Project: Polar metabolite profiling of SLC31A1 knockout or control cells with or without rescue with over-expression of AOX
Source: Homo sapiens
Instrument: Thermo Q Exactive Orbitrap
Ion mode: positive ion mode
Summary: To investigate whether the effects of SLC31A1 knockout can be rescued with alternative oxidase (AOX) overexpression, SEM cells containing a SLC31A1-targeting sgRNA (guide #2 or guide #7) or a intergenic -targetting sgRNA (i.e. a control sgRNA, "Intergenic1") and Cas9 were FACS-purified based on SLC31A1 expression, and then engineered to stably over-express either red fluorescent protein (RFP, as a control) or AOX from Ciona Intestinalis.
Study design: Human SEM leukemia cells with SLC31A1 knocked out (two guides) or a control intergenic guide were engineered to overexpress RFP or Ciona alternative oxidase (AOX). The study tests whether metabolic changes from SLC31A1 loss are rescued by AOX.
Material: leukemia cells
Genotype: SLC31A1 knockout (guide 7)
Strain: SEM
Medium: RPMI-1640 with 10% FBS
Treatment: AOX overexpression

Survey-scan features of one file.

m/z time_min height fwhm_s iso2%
320.077 5.96 1.2e5 35 -
120.061 5.96 1.2e5 41 -
225.087 5.96 1.2e5 25 -
912.005 5.96 8.9e4 29 -
240.050 5.96 5.5e4 19 -
135.055 5.96 3.4e4 46 -
787.598 5.96 3.2e4 7 -
144.175 5.96 3.0e4 19 -
204.106 5.99 3.4e5 32 -
253.082 5.99 9.2e4 27 -
663.451 5.99 6.0e4 61 -
159.092 5.99 5.5e4 27 -
302.067 5.99 4.6e4 27 -
294.054 5.99 4.4e4 31 -
234.133 5.99 3.7e4 22 -
403.304 5.99 3.6e4 56 -
180.032 5.99 3.4e4 43 -
149.117 5.99 3.4e4 27 -
118.065 6.01 6.3e4 37 -
477.949 6.01 4.7e4 35 -
294.226 6.01 3.8e4 58 -
270.103 6.01 3.1e4 18 -
164.067 6.01 3.0e4 16 -
517.040 6.04 1.1e5 40 -
146.060 6.04 1.0e5 21 -
270.120 6.04 8.7e4 24 -
144.081 6.04 6.0e4 18 -
498.027 6.04 5.5e4 43 -
235.081 6.04 4.7e4 31 -
203.093 6.04 3.8e4 16 -
247.109 6.04 3.4e4 19 -
403.004 6.04 2.8e4 22 -
74.060 6.06 1.8e5 40 -
450.932 6.06 1.6e5 71 -
576.002 6.06 1.1e5 46 -
272.135 6.06 8.7e4 22 -
250.109 6.06 8.5e4 19 -
103.052 6.06 8.0e4 31 -
121.062 6.06 6.6e4 41 -
157.071 6.06 5.4e4 28 -
222.093 6.06 5.0e4 7 -
156.079 6.06 4.3e4 12 -
94.065 6.06 3.9e4 13 -
132.081 6.06 3.9e4 19 -
107.065 6.06 3.1e4 21 -
72.044 6.09 3.2e5 47 -
185.165 6.09 1.3e5 30 -
137.045 6.09 1.1e5 28 -
140.044 6.09 1.1e5 24 -
466.906 6.09 5.4e4 31 -
237.196 6.09 4.0e4 24 -
174.112 6.09 3.7e4 40 -
336.128 6.09 3.1e4 19 -
109.063 6.11 2.7e5 27 -
460.203 6.11 7.4e4 71 -
102.082 6.11 6.1e4 35 -
457.303 6.11 3.6e4 76 -
198.055 6.11 3.5e4 49 -
167.107 6.11 2.9e4 10 -
151.058 6.11 2.9e4 13 -
841.940 6.11 2.7e4 12 -
145.985 6.11 2.5e4 18 -
158.068 6.13 3.2e5 27 -
152.054 6.13 2.2e5 24 -
151.062 6.13 1.9e5 27 -
155.075 6.13 5.7e4 33 -
205.107 6.13 3.6e4 12 -
155.069 6.16 3.1e5 27 -
104.053 6.16 1.6e5 24 -
144.085 6.16 7.0e4 41 -
319.093 6.16 4.4e4 73 -
217.107 6.16 3.4e4 13 -
192.138 6.16 3.0e4 27 -
273.108 6.16 2.7e4 18 -
100.112 6.18 3.0e5 124 -
102.051 6.18 1.0e5 21 -
102.059 6.18 8.0e4 24 -
150.056 6.18 6.3e4 35 -
353.005 6.18 4.8e4 68 -
102.028 6.18 4.1e4 31 -
410.939 6.18 3.8e4 28 -
207.124 6.18 3.5e4 40 -
136.076 6.18 2.9e4 43 -
384.150 6.18 2.5e4 13 -
90.547 6.21 4.0e4 34 -
158.076 6.21 3.6e4 22 -
103.955 6.21 3.3e4 46 -
156.138 6.21 2.9e4 15 -
681.477 6.21 2.8e4 39 -
167.089 6.21 2.7e4 39 -
312.114 6.23 3.8e4 39 -
313.175 6.23 3.0e4 16 -
536.165 6.23 2.9e4 18 -
178.086 6.26 3.1e4 18 -
296.097 6.26 2.9e4 22 -
447.346 6.26 2.9e4 12 -
245.194 6.26 2.8e4 10 -
178.050 6.26 2.5e4 16 -
184.108 6.28 1.3e5 59 -
268.104 6.28 4.7e4 50 -
